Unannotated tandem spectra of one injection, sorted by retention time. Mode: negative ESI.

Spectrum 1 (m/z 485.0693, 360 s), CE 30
{"data": [[87.8990, 435], [103.8716, 402], [112.9853, 1000], [159.1380, 409], [204.1028, 445], [206.1257, 431], [248.9884, 937], [269.2491, 557], [307.0103, 835], [309.0074, 606], [321.7803, 447], [327.0169, 671], [350.1599, 459], [367.0291, 643], [380.4544, 421], [381.2211, 450], [410.3832, 436], [418.9023, 427]]}

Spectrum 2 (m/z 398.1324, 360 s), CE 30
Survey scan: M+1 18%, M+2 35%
{"data": [[99.9259, 298], [101.0984, 127], [103.9126, 556], [114.0733, 124], [118.8997, 1000], [119.9076, 240], [135.9026, 155], [143.0197, 132], [267.3042, 129], [362.1576, 392], [378.1407, 166]]}

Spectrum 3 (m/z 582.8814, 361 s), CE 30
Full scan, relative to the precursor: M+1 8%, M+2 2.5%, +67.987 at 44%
{"data": [[91.1137, 50], [118.9216, 48], [174.9561, 1000], [220.9992, 44], [242.9436, 755], [279.2332, 84]]}

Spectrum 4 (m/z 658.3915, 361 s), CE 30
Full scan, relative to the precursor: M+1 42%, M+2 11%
{"data": [[99.9254, 83], [100.9332, 78], [112.9852, 28], [116.9285, 173], [317.1588, 46], [335.1695, 65], [343.1370, 79], [361.1480, 116], [379.1584, 1000], [379.1862, 31], [534.2551, 22], [557.9844, 21], [603.6293, 21]]}

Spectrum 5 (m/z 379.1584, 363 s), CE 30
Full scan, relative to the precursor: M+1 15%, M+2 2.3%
{"data": [[84.9387, 204], [99.9258, 352], [100.9336, 340], [116.9285, 1000], [146.9610, 157], [174.9561, 705], [317.1580, 129], [335.1679, 96], [343.1369, 87], [361.1489, 94], [379.1584, 368]]}

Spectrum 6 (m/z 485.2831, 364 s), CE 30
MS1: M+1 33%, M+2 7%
{"data": [[112.9853, 46], [167.9621, 29], [169.8116, 31], [221.9216, 34], [232.9113, 30], [255.8731, 34], [275.2570, 32], [307.0112, 33], [341.7288, 30], [354.6682, 35], [367.0275, 37], [485.2838, 1000]]}

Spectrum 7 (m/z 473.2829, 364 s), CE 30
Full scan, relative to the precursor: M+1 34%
{"data": [[129.9969, 31], [144.1547, 31], [409.0810, 37], [428.7385, 42], [467.9221, 34], [473.2828, 1000]]}

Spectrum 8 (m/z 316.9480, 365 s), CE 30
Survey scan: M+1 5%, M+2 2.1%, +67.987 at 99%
{"data": [[112.9856, 1000]]}

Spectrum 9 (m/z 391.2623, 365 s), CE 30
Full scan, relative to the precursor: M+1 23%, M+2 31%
{"data": [[102.9566, 298], [161.1731, 176], [186.9291, 884], [186.9388, 1000], [198.7688, 130], [202.0844, 153], [254.9268, 523], [311.2676, 171], [376.6523, 140]]}

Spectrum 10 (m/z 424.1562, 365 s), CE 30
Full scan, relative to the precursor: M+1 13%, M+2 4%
{"data": [[84.9386, 72], [99.9257, 639], [100.9336, 1000], [116.9285, 319], [136.1432, 44], [139.0621, 45], [144.9236, 145], [199.0425, 45], [317.1586, 108], [335.1696, 74], [343.1379, 77], [361.1496, 51], [379.1588, 413]]}

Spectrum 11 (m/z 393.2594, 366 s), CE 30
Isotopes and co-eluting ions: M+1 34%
{"data": [[115.9330, 280], [130.0872, 1000], [131.0904, 280], [230.0615, 376], [244.0384, 296], [362.1655, 352]]}

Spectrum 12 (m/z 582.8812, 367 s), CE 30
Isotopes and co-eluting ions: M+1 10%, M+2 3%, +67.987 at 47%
{"data": [[85.8824, 45], [103.8989, 42], [174.9561, 1000], [233.7568, 51], [242.9437, 575], [315.9355, 43], [361.3488, 42], [440.0407, 49], [491.5105, 51]]}

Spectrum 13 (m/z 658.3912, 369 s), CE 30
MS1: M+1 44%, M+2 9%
{"data": [[99.9256, 91], [100.9335, 66], [112.9855, 134], [116.9284, 161], [180.9730, 81], [321.0299, 62], [335.1696, 111], [343.1386, 119], [355.3059, 69], [361.1485, 122], [379.1584, 1000], [514.6651, 60]]}

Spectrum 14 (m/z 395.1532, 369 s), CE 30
{"data": [[96.8848, 187], [100.9334, 329], [146.9383, 989], [148.8131, 299], [148.8189, 375], [148.8243, 363], [148.8305, 854], [148.8375, 402], [148.8431, 488], [148.8488, 320], [148.8541, 233], [174.9559, 550], [190.9280, 309], [195.8670, 201], [289.1559, 173], [345.1534, 235], [350.0254, 181], [363.1626, 1000]]}

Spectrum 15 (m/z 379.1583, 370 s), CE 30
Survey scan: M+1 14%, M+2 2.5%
{"data": [[84.9387, 119], [99.9257, 205], [100.9337, 167], [116.9285, 471], [146.9610, 223], [157.0873, 23], [174.9562, 1000], [208.1382, 22], [300.1876, 26], [317.1591, 86], [335.1700, 57], [343.1376, 51], [361.1486, 26], [379.1579, 196]]}

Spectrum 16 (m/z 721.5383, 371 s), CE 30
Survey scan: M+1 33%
{"data": [[127.0512, 478], [213.7662, 172], [215.1688, 159], [281.2484, 555], [411.2986, 190], [439.2832, 527], [623.3896, 189], [628.9153, 194], [721.5366, 1000]]}

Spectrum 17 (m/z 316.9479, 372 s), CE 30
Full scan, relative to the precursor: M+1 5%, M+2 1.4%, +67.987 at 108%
{"data": [[112.9855, 1000]]}

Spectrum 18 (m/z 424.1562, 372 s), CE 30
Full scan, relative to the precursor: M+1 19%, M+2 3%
{"data": [[84.9386, 79], [84.9909, 74], [99.9258, 801], [100.9336, 1000], [116.9284, 322], [144.9240, 124], [169.0338, 56], [231.1050, 58], [298.2603, 61], [307.3816, 62], [307.8683, 67], [379.1579, 436], [386.7991, 54], [401.4314, 60]]}

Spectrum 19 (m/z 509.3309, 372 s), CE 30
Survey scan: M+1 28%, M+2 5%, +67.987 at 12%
{"data": [[96.9598, 38], [121.0700, 9], [125.8688, 10], [174.9556, 24], [221.2696, 9], [478.2607, 9], [509.3310, 1000]]}

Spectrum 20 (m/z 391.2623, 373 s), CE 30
{"data": [[86.9368, 172], [102.9565, 496], [186.9293, 1000], [186.9390, 786], [188.1568, 203], [231.2318, 195]]}

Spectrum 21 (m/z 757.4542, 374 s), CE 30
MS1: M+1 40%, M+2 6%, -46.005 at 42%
{"data": [[102.0279, 340], [158.9698, 376], [255.9542, 339], [267.3160, 320], [277.1820, 535], [389.2330, 366], [403.2510, 880], [467.7471, 356], [493.2819, 536], [636.0997, 364], [711.4501, 1000]]}

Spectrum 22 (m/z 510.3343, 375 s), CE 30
{"data": [[96.9598, 34], [116.8434, 25], [189.0806, 25], [210.1124, 24], [227.0246, 31], [322.6989, 27], [354.3672, 29], [410.4234, 31], [410.4518, 37], [417.0970, 28], [510.3342, 1000]]}

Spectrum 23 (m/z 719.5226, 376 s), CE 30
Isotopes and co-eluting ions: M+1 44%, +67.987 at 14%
{"data": [[125.9881, 103], [127.0512, 289], [145.0617, 228], [279.2335, 123], [342.7029, 108], [376.3900, 117], [476.3396, 112], [719.5233, 1000]]}

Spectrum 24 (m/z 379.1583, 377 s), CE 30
{"data": [[84.9386, 55], [99.9256, 87], [100.9335, 115], [116.9284, 287], [146.9611, 231], [174.9561, 1000], [197.8729, 24], [317.1586, 43], [335.1705, 29], [343.1373, 24], [379.1578, 109]]}

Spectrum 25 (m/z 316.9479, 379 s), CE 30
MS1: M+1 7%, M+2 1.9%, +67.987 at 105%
{"data": [[112.9855, 1000]]}

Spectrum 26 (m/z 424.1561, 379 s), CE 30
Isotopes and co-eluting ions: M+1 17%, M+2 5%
{"data": [[75.0210, 69], [99.9257, 630], [100.9336, 1000], [116.9285, 335], [144.9231, 176], [322.6677, 74], [335.1684, 82], [346.8629, 76], [348.0028, 70], [361.1478, 93], [379.1590, 353], [393.2362, 68]]}

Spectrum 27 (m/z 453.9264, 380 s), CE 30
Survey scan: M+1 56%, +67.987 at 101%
{"data": [[92.1155, 84], [112.9855, 1000], [113.9886, 318], [221.9355, 105], [376.3580, 96]]}

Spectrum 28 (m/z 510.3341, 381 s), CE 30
{"data": [[124.8917, 47], [160.0885, 46], [168.1191, 45], [287.9722, 57], [459.7543, 49], [471.1047, 52], [473.7130, 55], [510.3341, 1000]]}

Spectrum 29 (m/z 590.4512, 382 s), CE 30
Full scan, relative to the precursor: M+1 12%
{"data": [[95.8863, 119], [105.0291, 118], [112.9852, 333], [143.1321, 124], [229.7897, 138], [248.9615, 139], [269.1152, 111], [388.0057, 136], [500.7240, 149], [590.4531, 1000]]}

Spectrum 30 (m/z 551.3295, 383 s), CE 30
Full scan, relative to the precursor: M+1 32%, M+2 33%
{"data": [[109.8733, 95], [112.9854, 180], [126.0335, 104], [183.9072, 119], [198.9148, 113], [217.1187, 108], [277.1231, 1000], [279.2328, 121], [406.4618, 104], [429.8154, 108]]}

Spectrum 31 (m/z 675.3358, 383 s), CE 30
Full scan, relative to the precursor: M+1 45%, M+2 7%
{"data": [[94.0694, 50], [100.9336, 1000], [112.9854, 87], [142.9765, 46], [158.9754, 653], [309.7351, 57], [406.0025, 64], [413.7410, 59]]}

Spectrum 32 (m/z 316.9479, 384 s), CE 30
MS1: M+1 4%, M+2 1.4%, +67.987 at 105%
{"data": [[112.9855, 1000]]}

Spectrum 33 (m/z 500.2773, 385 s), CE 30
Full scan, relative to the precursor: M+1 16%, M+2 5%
{"data": [[79.9571, 40], [80.9651, 16], [90.9177, 10], [112.9854, 9], [156.8833, 10], [203.2442, 9], [282.2365, 10], [283.2644, 212], [284.2679, 401], [306.2755, 10], [311.3710, 10], [420.3212, 27], [500.2774, 1000]]}

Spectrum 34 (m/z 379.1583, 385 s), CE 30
{"data": [[84.9385, 44], [99.9256, 73], [100.9335, 45], [109.9088, 22], [116.9284, 206], [133.0323, 22], [146.9611, 206], [155.0896, 23], [174.9561, 1000], [176.1725, 22], [205.9544, 21], [226.2176, 24], [317.1584, 43], [340.3497, 22], [359.2194, 21], [379.1586, 52]]}

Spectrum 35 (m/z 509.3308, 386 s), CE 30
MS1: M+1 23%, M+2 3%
{"data": [[77.1093, 16], [95.1054, 18], [96.9599, 40], [174.9559, 35], [212.1469, 18], [304.9141, 44], [313.7444, 17], [402.4150, 18], [409.2587, 20], [509.3309, 1000]]}

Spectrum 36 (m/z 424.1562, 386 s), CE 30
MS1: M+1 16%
{"data": [[82.0817, 76], [91.0756, 85], [94.9124, 89], [99.9258, 708], [100.9336, 1000], [116.9280, 282], [131.1613, 87], [141.1278, 87], [144.9233, 214], [243.2149, 107], [283.0265, 90], [307.8142, 110], [361.1498, 107], [379.1589, 355], [409.2067, 101]]}

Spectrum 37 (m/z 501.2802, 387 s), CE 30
{"data": [[81.9532, 30], [92.9276, 107], [100.0786, 39], [102.9565, 101], [103.9671, 27], [109.8887, 31], [123.1501, 26], [151.1561, 37], [156.8986, 39], [228.9032, 86], [283.2649, 510], [284.2686, 137], [285.2708, 148], [501.2747, 1000]]}

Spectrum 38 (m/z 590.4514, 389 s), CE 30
{"data": [[110.0817, 99], [112.9854, 252], [120.1273, 73], [189.1656, 98], [261.9976, 108], [408.2577, 89], [572.4413, 112], [590.4517, 1000]]}

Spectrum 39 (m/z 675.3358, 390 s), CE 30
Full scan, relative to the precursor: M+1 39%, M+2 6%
{"data": [[86.8771, 88], [86.9363, 91], [100.9336, 1000], [104.9486, 73], [158.9756, 644], [162.0157, 98], [206.8086, 82], [354.1928, 94], [407.8815, 83], [456.2185, 91], [611.0943, 95]]}

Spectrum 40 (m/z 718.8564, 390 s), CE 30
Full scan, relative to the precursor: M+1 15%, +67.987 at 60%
{"data": [[98.9064, 110], [126.0134, 111], [174.9564, 569], [242.9437, 1000], [310.9316, 244], [323.8523, 113], [333.8621, 121], [598.5362, 136], [601.8973, 119]]}

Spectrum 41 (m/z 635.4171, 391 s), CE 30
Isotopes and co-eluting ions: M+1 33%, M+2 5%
{"data": [[114.1362, 471], [119.0196, 575], [226.9659, 1000], [227.1049, 547], [254.8464, 581]]}

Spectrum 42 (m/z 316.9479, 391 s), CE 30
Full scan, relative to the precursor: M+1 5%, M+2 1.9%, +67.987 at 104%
{"data": [[112.9855, 1000]]}

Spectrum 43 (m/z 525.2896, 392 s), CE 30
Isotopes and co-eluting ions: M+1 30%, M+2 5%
{"data": [[79.9571, 24], [99.9114, 22], [174.9564, 25], [240.2163, 20], [298.3066, 22], [309.2802, 535], [324.1735, 26], [408.1997, 22], [408.4305, 22], [525.2896, 1000]]}

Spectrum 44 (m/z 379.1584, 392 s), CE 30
{"data": [[99.9254, 69], [100.9334, 60], [107.8981, 24], [108.8459, 26], [116.9285, 137], [146.9611, 173], [174.9561, 1000], [181.7887, 25], [183.7941, 22], [204.0975, 24], [207.2511, 25], [269.8370, 28], [379.1571, 45]]}

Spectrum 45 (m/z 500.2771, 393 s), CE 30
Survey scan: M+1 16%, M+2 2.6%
{"data": [[79.9570, 37], [79.9595, 11], [219.8457, 15], [232.8312, 14], [283.2645, 221], [284.2679, 398], [420.3199, 24], [486.2049, 15], [500.2773, 1000]]}

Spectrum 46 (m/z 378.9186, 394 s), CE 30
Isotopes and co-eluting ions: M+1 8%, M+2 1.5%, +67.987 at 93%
{"data": [[146.9611, 156], [174.9561, 1000]]}

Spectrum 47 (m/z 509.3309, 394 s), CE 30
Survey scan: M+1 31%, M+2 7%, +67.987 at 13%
{"data": [[85.0976, 28], [94.9185, 27], [96.9597, 44], [174.9557, 39], [304.9140, 51], [367.9940, 28], [398.7089, 25], [406.8083, 27], [509.3311, 1000]]}

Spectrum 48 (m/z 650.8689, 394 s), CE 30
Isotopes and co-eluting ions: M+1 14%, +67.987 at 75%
{"data": [[111.0167, 58], [174.9562, 841], [211.8113, 63], [216.7467, 58], [242.9435, 1000], [264.7128, 67], [266.2846, 63], [286.8680, 61], [310.9306, 135], [345.0969, 67], [408.3984, 74]]}

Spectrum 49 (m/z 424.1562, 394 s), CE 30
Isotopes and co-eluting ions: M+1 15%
{"data": [[84.9904, 141], [99.9256, 917], [100.9335, 1000], [116.9282, 353], [239.2750, 138], [379.1589, 520]]}

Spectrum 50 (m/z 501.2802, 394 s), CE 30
{"data": [[92.9278, 198], [102.9565, 148], [194.0615, 46], [228.9028, 143], [243.7679, 58], [283.2646, 420], [284.2679, 146], [285.2715, 154], [367.1353, 54], [501.2755, 1000]]}

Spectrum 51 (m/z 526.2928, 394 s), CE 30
{"data": [[148.8175, 82], [148.8232, 125], [148.8288, 199], [148.8361, 265], [148.8418, 138], [148.8473, 122], [148.8533, 98], [237.0659, 60], [239.1450, 66], [309.2802, 193], [310.2837, 348], [402.6995, 69], [449.7574, 72], [505.1960, 67], [526.2925, 1000]]}

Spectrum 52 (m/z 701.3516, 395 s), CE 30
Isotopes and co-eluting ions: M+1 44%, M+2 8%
{"data": [[83.8727, 21], [100.9335, 1000], [112.9855, 26], [131.8781, 22], [158.9756, 537], [167.0836, 21], [222.9160, 23], [312.1660, 22], [360.2860, 25], [425.4449, 22]]}

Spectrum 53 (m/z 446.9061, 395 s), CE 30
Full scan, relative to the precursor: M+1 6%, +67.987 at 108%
{"data": [[146.9609, 63], [174.9561, 1000], [242.9438, 68]]}

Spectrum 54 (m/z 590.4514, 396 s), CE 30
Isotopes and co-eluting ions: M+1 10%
{"data": [[112.9857, 212], [279.1186, 94], [281.1091, 74], [299.2654, 70], [304.0491, 73], [406.7585, 78], [538.6037, 67], [572.4423, 122], [590.4516, 1000]]}

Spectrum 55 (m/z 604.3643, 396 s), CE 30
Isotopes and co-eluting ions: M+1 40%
{"data": [[148.8107, 277], [148.8198, 341], [148.8265, 562], [148.8350, 1000], [148.8428, 558], [148.8505, 443], [148.8579, 271], [162.0834, 208], [193.0504, 224], [212.2515, 239], [243.2522, 190], [427.9380, 224]]}

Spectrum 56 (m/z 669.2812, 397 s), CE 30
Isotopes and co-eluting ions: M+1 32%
{"data": [[100.9338, 25], [120.9751, 25], [126.9050, 1000], [140.0060, 30], [167.1795, 26], [184.9704, 30], [192.9286, 40], [226.9212, 32], [244.9267, 26], [276.9937, 33], [288.9026, 28], [342.9289, 32], [429.4388, 30]]}

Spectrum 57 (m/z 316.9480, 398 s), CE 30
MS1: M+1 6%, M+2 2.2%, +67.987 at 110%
{"data": [[112.9855, 1000], [173.4890, 30]]}

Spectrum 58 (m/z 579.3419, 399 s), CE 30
{"data": [[95.9591, 72], [102.9567, 1000], [112.9858, 318], [146.0824, 168], [170.9445, 260], [204.2336, 69], [217.1196, 104], [238.9316, 682], [248.9615, 102], [257.9358, 73], [277.1232, 887], [278.1272, 72], [279.1190, 106], [306.9216, 84], [340.2697, 87], [519.8893, 76]]}

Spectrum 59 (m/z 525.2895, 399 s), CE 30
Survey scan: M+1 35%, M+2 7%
{"data": [[98.0568, 32], [119.1399, 29], [174.9563, 42], [306.1967, 33], [309.2801, 497], [525.2896, 1000]]}

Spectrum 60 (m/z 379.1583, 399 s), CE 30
{"data": [[84.9386, 24], [99.9256, 38], [116.9283, 88], [146.9612, 207], [174.9561, 1000], [206.9977, 27], [235.1960, 23], [267.1588, 23]]}

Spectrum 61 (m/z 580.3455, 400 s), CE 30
{"data": [[102.9564, 274], [148.8062, 418], [148.8134, 576], [148.8210, 510], [148.8292, 1000], [148.8379, 922], [148.8456, 697], [148.8535, 515], [148.8620, 277], [174.9129, 264], [202.1102, 266], [206.2604, 259], [277.1230, 579], [325.9131, 282], [452.4754, 256], [452.7108, 287], [555.3183, 257], [577.3919, 312]]}

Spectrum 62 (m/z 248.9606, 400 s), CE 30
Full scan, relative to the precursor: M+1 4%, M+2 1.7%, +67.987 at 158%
{"data": [[112.9856, 1000], [151.9490, 23], [220.1096, 23]]}

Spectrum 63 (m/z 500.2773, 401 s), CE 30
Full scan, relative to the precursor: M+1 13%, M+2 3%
{"data": [[79.9570, 36], [101.8507, 20], [145.9402, 21], [158.0634, 23], [283.2647, 239], [284.2679, 410], [500.2773, 1000]]}

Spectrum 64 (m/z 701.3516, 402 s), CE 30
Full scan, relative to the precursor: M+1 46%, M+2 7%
{"data": [[78.9178, 29], [100.9336, 1000], [102.9566, 24], [110.0862, 26], [158.9756, 546], [256.0039, 27], [333.1621, 29], [464.7684, 32], [528.5903, 28]]}

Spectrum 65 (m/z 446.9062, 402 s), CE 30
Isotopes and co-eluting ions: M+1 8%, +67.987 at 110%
{"data": [[146.9608, 59], [174.9561, 1000], [242.9435, 81]]}

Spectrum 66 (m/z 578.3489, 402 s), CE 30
{"data": [[85.9155, 190], [110.1032, 165], [146.0819, 243], [188.9218, 205], [226.8834, 225], [246.1681, 193], [246.2896, 253], [277.1227, 1000], [278.1258, 687]]}

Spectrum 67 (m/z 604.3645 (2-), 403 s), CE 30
{"data": [[79.0342, 113], [80.3309, 112], [149.4595, 110], [173.4866, 1000], [235.4115, 133], [326.3350, 133], [544.2030, 151], [610.5755, 128], [893.1368, 120], [926.9162, 124], [1069.4938, 120]]}

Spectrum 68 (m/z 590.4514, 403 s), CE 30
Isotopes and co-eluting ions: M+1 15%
{"data": [[98.9982, 57], [112.9854, 146], [116.1033, 60], [165.8197, 61], [280.1221, 84], [406.7665, 59], [406.7988, 78], [452.4352, 62], [490.3648, 58], [572.4420, 139], [590.4512, 1000]]}

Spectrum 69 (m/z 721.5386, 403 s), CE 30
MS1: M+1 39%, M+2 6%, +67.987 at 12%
{"data": [[77.0472, 91], [83.9362, 88], [127.0514, 183], [138.1251, 100], [167.0454, 91], [217.0116, 81], [279.2334, 137], [307.9930, 102], [310.0649, 87], [330.7007, 92], [408.2475, 93], [408.2753, 93], [721.5391, 1000]]}

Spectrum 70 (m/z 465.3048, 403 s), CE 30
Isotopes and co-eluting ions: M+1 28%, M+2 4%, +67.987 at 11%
{"data": [[96.9600, 161], [465.3047, 1000]]}

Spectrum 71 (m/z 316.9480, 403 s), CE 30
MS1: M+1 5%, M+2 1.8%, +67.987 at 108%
{"data": [[112.9856, 1000]]}

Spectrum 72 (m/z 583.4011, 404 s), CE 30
{"data": [[174.9560, 414], [217.0287, 25], [242.9438, 260], [253.2293, 25], [257.9731, 24], [286.0850, 303], [300.3723, 26], [406.4541, 33], [419.3528, 55], [427.0012, 29], [435.0710, 29], [435.1043, 30], [440.7036, 26], [464.1902, 26], [521.2119, 25], [549.1528, 28], [566.2743, 24], [583.4011, 1000]]}

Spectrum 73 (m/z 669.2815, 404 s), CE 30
{"data": [[126.9051, 347], [465.3048, 1000], [533.2925, 53]]}

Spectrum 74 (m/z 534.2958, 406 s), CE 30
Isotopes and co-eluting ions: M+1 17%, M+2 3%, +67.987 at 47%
{"data": [[96.9600, 29], [208.8695, 21], [270.9863, 21], [465.3060, 37], [466.2695, 33], [466.3081, 1000], [480.2567, 23]]}

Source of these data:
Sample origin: Helicoverpa armigera
Instrument: Thermo Fusion Tribrid Orbitrap
This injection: material: whole larvae; medium: artificial diet; treatment: artificial diet with rCanPI-7 protease inhibitor; method: negative mode; time: mid response (12-24 h); sample source: Mid
Title: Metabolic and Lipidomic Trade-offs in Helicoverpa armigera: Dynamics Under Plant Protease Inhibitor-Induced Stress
